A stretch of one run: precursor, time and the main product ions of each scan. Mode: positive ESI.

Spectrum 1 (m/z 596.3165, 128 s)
m=175.1125 h=45 | m=223.1124 h=22 | m=225.1292 h=15 | m=231.1391 h=28 | m=253.1238 h=100 | m=254.1259 h=16
m=271.1327 h=16 | m=283.1705 h=21 | m=293.1541 h=30 | m=311.1642 h=40 | m=327.1601 h=14 | m=385.1989 h=14
m=441.2255 h=15 | m=501.2471 h=24

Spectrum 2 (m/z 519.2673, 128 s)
m=175.1136 h=43 | m=223.1126 h=30 | m=231.1359 h=32 | m=241.1257 h=15 | m=253.1229 h=100 | m=254.1251 h=17
m=265.1568 h=17 | m=271.1369 h=29 | m=283.1700 h=13 | m=284.1729 h=13 | m=293.1560 h=31 | m=311.1645 h=52
m=329.1745 h=21 | m=459.2360 h=17

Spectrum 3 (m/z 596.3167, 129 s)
m=175.1131 h=39 | m=223.1126 h=20 | m=225.1288 h=16 | m=231.1383 h=25 | m=253.1233 h=100 | m=254.1271 h=18
m=265.1582 h=15 | m=271.1333 h=19 | m=283.1689 h=19 | m=293.1546 h=24 | m=311.1648 h=36 | m=327.1576 h=16
m=385.2009 h=13 | m=501.2468 h=27

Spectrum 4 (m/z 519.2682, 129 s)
m=175.1130 h=52 | m=211.1133 h=21 | m=223.1095 h=20 | m=225.1286 h=31 | m=231.1388 h=20 | m=253.1231 h=100
m=265.1611 h=26 | m=271.1351 h=20 | m=283.1663 h=52 | m=311.1623 h=71 | m=312.1693 h=21 | m=313.1752 h=27
m=329.1964 h=32 | m=459.2329 h=22

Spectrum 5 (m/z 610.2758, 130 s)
m=124.0396 h=92 | m=173.0971 h=19 | m=221.1333 h=17 | m=223.1482 h=16 | m=235.1481 h=39 | m=247.1483 h=17
m=251.1445 h=25 | m=263.1437 h=63 | m=265.1596 h=54 | m=293.1536 h=100 | m=294.1565 h=22 | m=295.1688 h=17
m=311.1650 h=30 | m=416.1850 h=22

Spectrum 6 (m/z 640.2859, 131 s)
m=124.0395 h=95 | m=235.1476 h=37 | m=247.1485 h=56 | m=249.1643 h=54 | m=263.1414 h=26 | m=265.1584 h=61
m=277.1591 h=100 | m=293.1525 h=34 | m=295.1708 h=63 | m=307.1705 h=77 | m=337.1796 h=38 | m=478.2217 h=28
m=538.2460 h=29 | m=580.2462 h=29

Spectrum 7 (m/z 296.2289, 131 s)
m=107.0491 h=39 | m=108.0517 h=4 | m=121.0668 h=3 | m=149.0604 h=64 | m=150.0665 h=3 | m=167.0715 h=100
m=168.0725 h=8 | m=185.0822 h=3 | m=219.1824 h=3 | m=223.1325 h=11

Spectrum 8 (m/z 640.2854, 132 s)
m=124.0392 h=100 | m=173.1003 h=25 | m=235.1504 h=71 | m=237.1626 h=27 | m=247.1493 h=66 | m=249.1652 h=44
m=253.1590 h=25 | m=265.1596 h=85 | m=277.1601 h=91 | m=293.1527 h=33 | m=295.1679 h=68 | m=307.1716 h=85
m=337.1757 h=31 | m=580.2567 h=30

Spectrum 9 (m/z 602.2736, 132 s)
m=165.0889 h=2 | m=201.0892 h=3 | m=333.1448 h=4 | m=407.1819 h=3 | m=421.1995 h=3 | m=481.2176 h=60
m=482.2196 h=18 | m=541.2386 h=100 | m=542.2392 h=33 | m=542.3049 h=2 | m=542.3115 h=3 | m=543.2435 h=6

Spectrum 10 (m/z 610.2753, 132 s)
m=124.0396 h=93 | m=173.0965 h=16 | m=221.1337 h=14 | m=223.1484 h=14 | m=235.1479 h=37 | m=247.1489 h=18
m=251.1445 h=23 | m=263.1433 h=61 | m=265.1589 h=46 | m=293.1542 h=100 | m=294.1580 h=21 | m=295.1674 h=18
m=311.1637 h=25 | m=416.1831 h=15

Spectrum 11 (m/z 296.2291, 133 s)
m=107.0486 h=39 | m=108.0495 h=3 | m=149.0599 h=57 | m=150.0629 h=4 | m=165.0521 h=2 | m=167.0710 h=100
m=168.0757 h=7 | m=223.1348 h=11

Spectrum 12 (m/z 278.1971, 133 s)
m=91.0551 h=14 | m=95.0843 h=3 | m=105.0702 h=36 | m=117.0693 h=43 | m=149.0233 h=11 | m=155.0851 h=8
m=157.0890 h=3 | m=157.1090 h=3 | m=179.0836 h=6 | m=191.0871 h=27 | m=205.1018 h=11 | m=233.1332 h=100
m=233.1746 h=6 | m=234.1364 h=13

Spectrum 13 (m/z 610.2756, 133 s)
m=124.0394 h=83 | m=173.0970 h=16 | m=223.1493 h=15 | m=235.1504 h=36 | m=247.1481 h=17 | m=251.1430 h=24
m=263.1432 h=61 | m=264.1486 h=16 | m=265.1594 h=47 | m=293.1541 h=100 | m=294.1562 h=23 | m=295.1682 h=16
m=311.1641 h=26 | m=416.1839 h=17

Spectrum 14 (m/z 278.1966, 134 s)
m=91.0536 h=17 | m=105.0712 h=27 | m=106.0821 h=3 | m=117.0692 h=23 | m=149.0221 h=12 | m=155.0946 h=5
m=179.0835 h=9 | m=191.0852 h=14 | m=192.0862 h=4 | m=204.0969 h=3 | m=205.1024 h=8 | m=218.1068 h=6
m=233.1344 h=100 | m=234.1376 h=14

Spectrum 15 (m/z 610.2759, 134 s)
m=124.0397 h=82 | m=173.0967 h=19 | m=235.1485 h=38 | m=247.1492 h=20 | m=251.1437 h=24 | m=263.1436 h=61
m=264.1471 h=17 | m=265.1588 h=56 | m=281.1546 h=16 | m=293.1534 h=100 | m=294.1570 h=23 | m=295.1690 h=16
m=311.1638 h=29 | m=416.1847 h=18

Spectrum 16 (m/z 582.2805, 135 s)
m=124.0396 h=100 | m=145.0655 h=46 | m=165.0915 h=23 | m=175.1124 h=33 | m=211.1133 h=25 | m=223.1132 h=20
m=241.1221 h=24 | m=253.1225 h=48 | m=271.1333 h=96 | m=283.1684 h=30 | m=293.1534 h=21 | m=311.1645 h=79
m=329.1756 h=26 | m=399.2154 h=51

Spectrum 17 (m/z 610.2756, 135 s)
m=124.0392 h=79 | m=221.1334 h=15 | m=223.1479 h=17 | m=235.1494 h=41 | m=247.1485 h=16 | m=251.1437 h=23
m=263.1440 h=63 | m=265.1591 h=51 | m=283.1696 h=16 | m=293.1541 h=100 | m=294.1572 h=23 | m=295.1699 h=21
m=311.1646 h=28 | m=416.1851 h=16

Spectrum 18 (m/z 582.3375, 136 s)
m=124.0395 h=100 | m=145.0655 h=44 | m=165.0918 h=31 | m=175.1123 h=34 | m=211.1124 h=26 | m=223.1123 h=25
m=253.1230 h=46 | m=253.1575 h=23 | m=265.1592 h=23 | m=271.1338 h=95 | m=283.1697 h=33 | m=311.1642 h=76
m=329.1741 h=27 | m=399.2164 h=50

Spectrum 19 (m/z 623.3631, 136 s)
m=173.0982 h=100 | m=175.0769 h=19 | m=223.1091 h=23 | m=247.1476 h=32 | m=251.1451 h=22 | m=263.1436 h=72
m=279.1416 h=17 | m=281.1553 h=53 | m=291.1391 h=44 | m=293.1539 h=32 | m=309.1509 h=82 | m=311.1637 h=16
m=327.1585 h=24 | m=397.1988 h=28

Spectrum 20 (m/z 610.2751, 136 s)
m=124.0396 h=87 | m=173.0967 h=17 | m=223.1499 h=17 | m=235.1495 h=37 | m=247.1483 h=20 | m=251.1437 h=24
m=263.1431 h=65 | m=265.1588 h=54 | m=283.1702 h=20 | m=293.1538 h=100 | m=294.1570 h=22 | m=295.1690 h=20
m=311.1646 h=25 | m=416.1855 h=17

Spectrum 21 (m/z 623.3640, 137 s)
m=173.0984 h=100 | m=249.1272 h=25 | m=251.1419 h=25 | m=263.1429 h=82 | m=265.1592 h=23 | m=279.1390 h=40
m=281.1536 h=55 | m=291.1395 h=80 | m=293.1523 h=35 | m=309.1490 h=91 | m=310.1503 h=27 | m=327.1597 h=29
m=379.1889 h=22 | m=397.2018 h=48

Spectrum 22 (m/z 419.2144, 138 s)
m=91.0535 h=32 | m=93.0691 h=37 | m=133.0657 h=26 | m=135.0809 h=70 | m=153.0928 h=28 | m=183.1156 h=24
m=197.1332 h=23 | m=207.1167 h=23 | m=211.1125 h=100 | m=223.1141 h=26 | m=225.1275 h=53 | m=241.1249 h=18
m=253.1228 h=92 | m=271.1331 h=50

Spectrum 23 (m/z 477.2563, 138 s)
m=105.0333 h=30 | m=133.0651 h=25 | m=135.0813 h=36 | m=165.0926 h=32 | m=211.1122 h=35 | m=223.1124 h=32
m=225.1257 h=34 | m=241.1212 h=36 | m=253.1233 h=100 | m=271.1341 h=93 | m=301.1864 h=35 | m=311.1631 h=53
m=329.1770 h=28 | m=389.2309 h=45

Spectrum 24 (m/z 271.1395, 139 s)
m=90.0527 h=24 | m=91.0557 h=48 | m=105.0338 h=79 | m=107.0497 h=17 | m=107.0900 h=17 | m=133.0648 h=100
m=135.0836 h=35 | m=183.1216 h=21 | m=195.1298 h=34 | m=208.0889 h=16 | m=211.1149 h=36 | m=223.1156 h=22
m=225.1254 h=24 | m=253.1290 h=16

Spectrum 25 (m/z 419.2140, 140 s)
m=91.0543 h=29 | m=93.0701 h=30 | m=133.0651 h=35 | m=135.0808 h=95 | m=153.0920 h=27 | m=183.1165 h=24
m=197.1342 h=26 | m=211.1134 h=100 | m=223.1107 h=34 | m=225.1297 h=65 | m=226.1314 h=20 | m=243.1378 h=22
m=253.1218 h=92 | m=271.1341 h=37

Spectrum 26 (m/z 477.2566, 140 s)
m=105.0318 h=44 | m=133.0641 h=23 | m=135.0802 h=35 | m=165.0908 h=21 | m=211.1109 h=31 | m=223.1103 h=28
m=241.1232 h=57 | m=253.1228 h=100 | m=271.1331 h=92 | m=283.1698 h=30 | m=301.1827 h=48 | m=311.1657 h=29
m=329.1765 h=30 | m=389.2325 h=32

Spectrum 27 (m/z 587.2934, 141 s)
m=124.0395 h=5 | m=263.1444 h=4 | m=277.1290 h=3 | m=311.1683 h=3 | m=313.1779 h=4 | m=351.1558 h=4
m=381.1664 h=7 | m=439.2086 h=8 | m=441.1872 h=84 | m=442.1917 h=22 | m=499.2287 h=100 | m=500.2336 h=32
m=501.2303 h=4 | m=527.2573 h=8

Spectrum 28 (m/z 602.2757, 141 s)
m=313.1829 h=3 | m=333.1457 h=4 | m=407.1870 h=4 | m=421.1975 h=4 | m=481.2186 h=62 | m=482.2213 h=16
m=483.2234 h=3 | m=541.2399 h=100 | m=542.2431 h=31 | m=543.2474 h=7

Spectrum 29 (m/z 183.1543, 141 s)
m=72.0789 h=38 | m=72.9357 h=3 | m=85.0659 h=3 | m=111.0550 h=4 | m=113.9626 h=3 | m=123.0853 h=3
m=129.0173 h=3 | m=141.9576 h=3 | m=147.0787 h=3 | m=156.1385 h=100 | m=156.1599 h=5 | m=157.1541 h=3
m=159.9673 h=7 | m=183.1515 h=40

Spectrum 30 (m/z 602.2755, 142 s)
m=201.0915 h=2 | m=253.1251 h=2 | m=313.1820 h=2 | m=333.1486 h=3 | m=421.2011 h=2 | m=481.2172 h=57
m=481.2745 h=3 | m=482.2270 h=9 | m=483.2173 h=3 | m=541.2401 h=100 | m=542.2429 h=31 | m=543.2462 h=6

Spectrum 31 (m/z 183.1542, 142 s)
m=72.0794 h=63 | m=91.0534 h=4 | m=97.9686 h=12 | m=121.1040 h=3 | m=123.0831 h=3 | m=127.0580 h=3
m=136.9156 h=4 | m=141.9582 h=21 | m=149.9737 h=4 | m=156.1379 h=100 | m=156.1625 h=9 | m=157.1467 h=27
m=165.0970 h=4 | m=183.1509 h=64

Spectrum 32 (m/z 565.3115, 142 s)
m=105.0333 h=21 | m=133.0652 h=22 | m=175.1132 h=44 | m=211.1132 h=32 | m=223.1145 h=32 | m=225.1270 h=23
m=241.1242 h=29 | m=253.1235 h=100 | m=254.1276 h=19 | m=271.1342 h=60 | m=279.1756 h=28 | m=283.1702 h=27
m=311.1646 h=56 | m=399.2168 h=48

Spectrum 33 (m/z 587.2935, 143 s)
m=124.0380 h=6 | m=173.0955 h=3 | m=297.1832 h=5 | m=313.1826 h=5 | m=381.1674 h=11 | m=439.2079 h=4
m=441.1888 h=68 | m=442.1934 h=18 | m=459.1977 h=3 | m=499.2285 h=100 | m=500.2321 h=20 | m=501.2404 h=3
m=517.2328 h=3 | m=527.2623 h=12

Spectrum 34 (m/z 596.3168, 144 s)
m=175.1127 h=33 | m=211.1140 h=12 | m=223.1130 h=15 | m=225.1290 h=16 | m=231.1392 h=23 | m=253.1235 h=100
m=254.1266 h=15 | m=271.1350 h=13 | m=283.1706 h=21 | m=293.1537 h=26 | m=311.1651 h=32 | m=327.1589 h=16
m=385.2006 h=13 | m=501.2465 h=26

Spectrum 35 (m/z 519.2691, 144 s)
m=145.0661 h=36 | m=175.1132 h=30 | m=195.1192 h=19 | m=211.1100 h=22 | m=225.1279 h=21 | m=231.1351 h=22
m=253.1236 h=100 | m=265.1576 h=17 | m=271.1336 h=19 | m=281.1559 h=19 | m=283.1717 h=21 | m=293.1552 h=24
m=311.1633 h=75 | m=501.2445 h=18

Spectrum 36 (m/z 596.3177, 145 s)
m=175.1131 h=35 | m=223.1125 h=20 | m=225.1278 h=20 | m=231.1393 h=32 | m=253.1234 h=100 | m=254.1259 h=16
m=265.1594 h=15 | m=271.1339 h=14 | m=283.1693 h=19 | m=293.1551 h=26 | m=311.1647 h=38 | m=327.1587 h=19
m=441.2254 h=15 | m=501.2473 h=25

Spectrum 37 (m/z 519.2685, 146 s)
m=145.0665 h=37 | m=175.1127 h=51 | m=223.1131 h=33 | m=225.1297 h=29 | m=225.1666 h=23 | m=231.1384 h=28
m=253.1200 h=100 | m=254.1244 h=25 | m=265.1595 h=21 | m=283.1700 h=42 | m=293.1546 h=38 | m=311.1641 h=81
m=327.1669 h=23 | m=501.2463 h=18

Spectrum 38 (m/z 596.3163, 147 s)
m=175.1126 h=35 | m=223.1129 h=23 | m=225.1288 h=15 | m=231.1391 h=26 | m=253.1230 h=100 | m=254.1266 h=18
m=271.1329 h=16 | m=283.1708 h=17 | m=293.1545 h=27 | m=311.1646 h=35 | m=327.1578 h=17 | m=367.1898 h=13
m=385.2009 h=14 | m=501.2464 h=24

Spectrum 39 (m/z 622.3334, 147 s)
m=173.0976 h=100 | m=221.1339 h=24 | m=233.1297 h=22 | m=263.1459 h=64 | m=265.1611 h=23 | m=279.1385 h=31
m=281.1536 h=52 | m=291.1379 h=56 | m=293.1532 h=67 | m=309.1501 h=89 | m=311.1632 h=23 | m=379.1958 h=21
m=397.2014 h=62 | m=457.2189 h=28

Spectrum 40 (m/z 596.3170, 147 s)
m=175.1120 h=39 | m=223.1123 h=23 | m=225.1283 h=18 | m=231.1390 h=29 | m=253.1233 h=100 | m=254.1260 h=22
m=265.1581 h=16 | m=271.1328 h=14 | m=283.1700 h=22 | m=293.1537 h=26 | m=311.1641 h=37 | m=327.1596 h=19
m=385.2026 h=14 | m=501.2461 h=26

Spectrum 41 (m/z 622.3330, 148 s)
m=173.0962 h=100 | m=185.0995 h=24 | m=245.1352 h=22 | m=247.1488 h=38 | m=249.1312 h=24 | m=263.1429 h=90
m=265.1589 h=28 | m=281.1537 h=72 | m=291.1382 h=62 | m=293.1541 h=83 | m=309.1493 h=93 | m=311.1632 h=44
m=397.1995 h=60 | m=457.2211 h=23

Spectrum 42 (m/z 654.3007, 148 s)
m=88.0744 h=15 | m=124.0394 h=100 | m=237.1289 h=18 | m=251.1457 h=32 | m=253.1232 h=24 | m=263.1448 h=14
m=279.1385 h=66 | m=280.1404 h=14 | m=281.1540 h=48 | m=297.1466 h=15 | m=309.1493 h=79 | m=310.1535 h=19
m=327.1608 h=18 | m=594.2687 h=15

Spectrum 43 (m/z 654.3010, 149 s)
m=88.0750 h=17 | m=124.0394 h=100 | m=173.0972 h=14 | m=239.1414 h=16 | m=251.1418 h=25 | m=253.1261 h=23
m=263.1432 h=24 | m=279.1376 h=80 | m=281.1543 h=40 | m=309.1485 h=77 | m=310.1562 h=23 | m=327.1548 h=18
m=506.2126 h=14 | m=524.2314 h=16

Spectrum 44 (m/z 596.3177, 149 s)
m=175.1121 h=38 | m=211.1146 h=13 | m=223.1124 h=23 | m=225.1285 h=16 | m=231.1383 h=30 | m=253.1236 h=100
m=254.1277 h=18 | m=283.1704 h=24 | m=293.1555 h=27 | m=311.1651 h=34 | m=327.1583 h=13 | m=385.2015 h=14
m=441.2264 h=16 | m=501.2464 h=22

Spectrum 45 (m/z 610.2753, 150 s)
m=124.0400 h=65 | m=173.0959 h=15 | m=223.1487 h=15 | m=235.1499 h=34 | m=251.1452 h=22 | m=253.1234 h=43
m=263.1440 h=61 | m=265.1597 h=41 | m=281.1534 h=18 | m=283.1700 h=29 | m=293.1548 h=100 | m=294.1581 h=23
m=311.1655 h=27 | m=416.1838 h=16

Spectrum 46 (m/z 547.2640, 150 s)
m=173.0981 h=19 | m=221.1342 h=14 | m=223.1507 h=20 | m=235.1495 h=21 | m=263.1447 h=43 | m=265.1600 h=44
m=281.1575 h=17 | m=283.1700 h=19 | m=293.1550 h=100 | m=294.1584 h=22 | m=311.1655 h=50 | m=313.1833 h=18
m=353.1735 h=39 | m=367.1919 h=18

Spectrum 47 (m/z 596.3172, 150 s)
m=175.1129 h=34 | m=211.1143 h=14 | m=223.1134 h=22 | m=225.1296 h=19 | m=231.1393 h=30 | m=253.1233 h=100
m=254.1281 h=18 | m=271.1342 h=14 | m=283.1698 h=19 | m=293.1550 h=25 | m=311.1653 h=35 | m=327.1599 h=17
m=441.2273 h=13 | m=501.2491 h=25

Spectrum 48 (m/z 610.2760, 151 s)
m=124.0399 h=76 | m=173.0972 h=18 | m=223.1492 h=22 | m=235.1486 h=39 | m=247.1501 h=17 | m=251.1451 h=24
m=253.1242 h=53 | m=263.1442 h=58 | m=265.1606 h=45 | m=283.1713 h=28 | m=293.1548 h=100 | m=294.1584 h=18
m=311.1646 h=37 | m=416.1866 h=22

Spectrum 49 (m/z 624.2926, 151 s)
m=124.0398 h=71 | m=173.0977 h=29 | m=235.1501 h=36 | m=251.1453 h=24 | m=263.1441 h=74 | m=264.1488 h=17
m=265.1595 h=54 | m=281.1544 h=20 | m=293.1544 h=100 | m=294.1581 h=26 | m=311.1664 h=30 | m=353.1770 h=17
m=381.2067 h=15 | m=416.1836 h=16

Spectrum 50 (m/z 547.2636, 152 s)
m=223.1515 h=11 | m=235.1490 h=18 | m=247.1498 h=12 | m=251.1431 h=15 | m=263.1432 h=44 | m=265.1597 h=66
m=266.1628 h=12 | m=281.1562 h=15 | m=283.1703 h=19 | m=293.1560 h=100 | m=294.1583 h=19 | m=311.1643 h=35
m=353.1782 h=49 | m=367.1944 h=17

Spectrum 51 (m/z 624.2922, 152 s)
m=124.0401 h=68 | m=173.0982 h=17 | m=223.1498 h=15 | m=235.1504 h=33 | m=247.1498 h=17 | m=251.1447 h=22
m=263.1447 h=60 | m=265.1601 h=49 | m=281.1543 h=15 | m=293.1549 h=100 | m=294.1583 h=23 | m=311.1661 h=30
m=353.1769 h=15 | m=416.1863 h=20

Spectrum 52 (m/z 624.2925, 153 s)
m=124.0402 h=64 | m=173.0979 h=15 | m=235.1501 h=31 | m=247.1497 h=14 | m=251.1442 h=21 | m=263.1450 h=61
m=265.1603 h=42 | m=281.1554 h=15 | m=293.1555 h=100 | m=294.1584 h=22 | m=311.1660 h=25 | m=353.1757 h=14
m=381.2060 h=13 | m=416.1869 h=21

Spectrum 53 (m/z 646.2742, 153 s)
m=146.0227 h=61 | m=173.1001 h=15 | m=235.1469 h=13 | m=251.1429 h=16 | m=263.1452 h=33 | m=264.1458 h=11
m=265.1596 h=19 | m=281.1551 h=15 | m=293.1569 h=43 | m=463.2081 h=27 | m=523.2231 h=22 | m=586.2421 h=100
m=587.2481 h=37 | m=644.2637 h=13

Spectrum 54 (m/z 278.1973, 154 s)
m=84.0818 h=5 | m=91.0528 h=26 | m=105.0700 h=16 | m=117.0710 h=39 | m=149.0195 h=7 | m=155.0880 h=10
m=163.1720 h=3 | m=179.0871 h=4 | m=191.0863 h=23 | m=205.1025 h=7 | m=218.1139 h=7 | m=233.1349 h=100
m=234.1395 h=21 | m=234.1632 h=4

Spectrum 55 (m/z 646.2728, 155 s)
m=131.0874 h=13 | m=146.0236 h=65 | m=263.1438 h=33 | m=264.1479 h=11 | m=293.1545 h=61 | m=294.1620 h=11
m=381.2048 h=14 | m=463.2056 h=13 | m=481.2314 h=10 | m=523.2322 h=28 | m=525.2444 h=11 | m=586.2424 h=100
m=587.2676 h=40 | m=644.2744 h=24

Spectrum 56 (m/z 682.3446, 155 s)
m=88.0745 h=61 | m=124.0394 h=48 | m=150.0567 h=21 | m=168.0679 h=100 | m=175.1142 h=52 | m=235.1445 h=30
m=263.1426 h=38 | m=265.1607 h=36 | m=283.1714 h=19 | m=293.1532 h=75 | m=311.1715 h=50 | m=353.1832 h=16
m=399.2209 h=20 | m=441.2262 h=38

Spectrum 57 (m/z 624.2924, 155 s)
m=124.0403 h=69 | m=221.1337 h=15 | m=223.1501 h=14 | m=235.1501 h=31 | m=251.1449 h=21 | m=263.1453 h=63
m=264.1480 h=14 | m=265.1606 h=47 | m=281.1550 h=14 | m=293.1559 h=100 | m=294.1586 h=21 | m=311.1659 h=26
m=353.1760 h=13 | m=416.1865 h=18

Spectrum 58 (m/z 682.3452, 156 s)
m=88.0762 h=100 | m=124.0405 h=66 | m=150.0556 h=52 | m=168.0659 h=70 | m=173.0985 h=24 | m=175.1149 h=33
m=263.1473 h=50 | m=265.1618 h=31 | m=293.1559 h=70 | m=294.1563 h=28 | m=311.1630 h=70 | m=441.2237 h=43
m=615.2861 h=18 | m=624.2758 h=29

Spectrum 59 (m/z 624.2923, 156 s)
m=124.0399 h=72 | m=173.0971 h=14 | m=221.1334 h=15 | m=223.1483 h=16 | m=235.1498 h=37 | m=247.1497 h=14
m=251.1446 h=22 | m=263.1444 h=68 | m=265.1595 h=50 | m=293.1548 h=100 | m=294.1572 h=22 | m=311.1653 h=27
m=353.1752 h=15 | m=416.1853 h=20

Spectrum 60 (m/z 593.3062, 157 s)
m=175.1128 h=23 | m=211.1147 h=21 | m=225.1291 h=19 | m=251.1455 h=19 | m=253.1231 h=100 | m=263.1422 h=24
m=265.1588 h=30 | m=279.1370 h=17 | m=281.1547 h=17 | m=283.1707 h=45 | m=293.1550 h=38 | m=309.1494 h=25
m=311.1649 h=42 | m=327.1601 h=16

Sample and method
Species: Euphorbia myrsinites
Acquired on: Maxis II q-TOF
Preparation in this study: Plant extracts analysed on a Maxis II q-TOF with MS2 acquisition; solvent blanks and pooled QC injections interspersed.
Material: stem
Dataset: Various plant parts
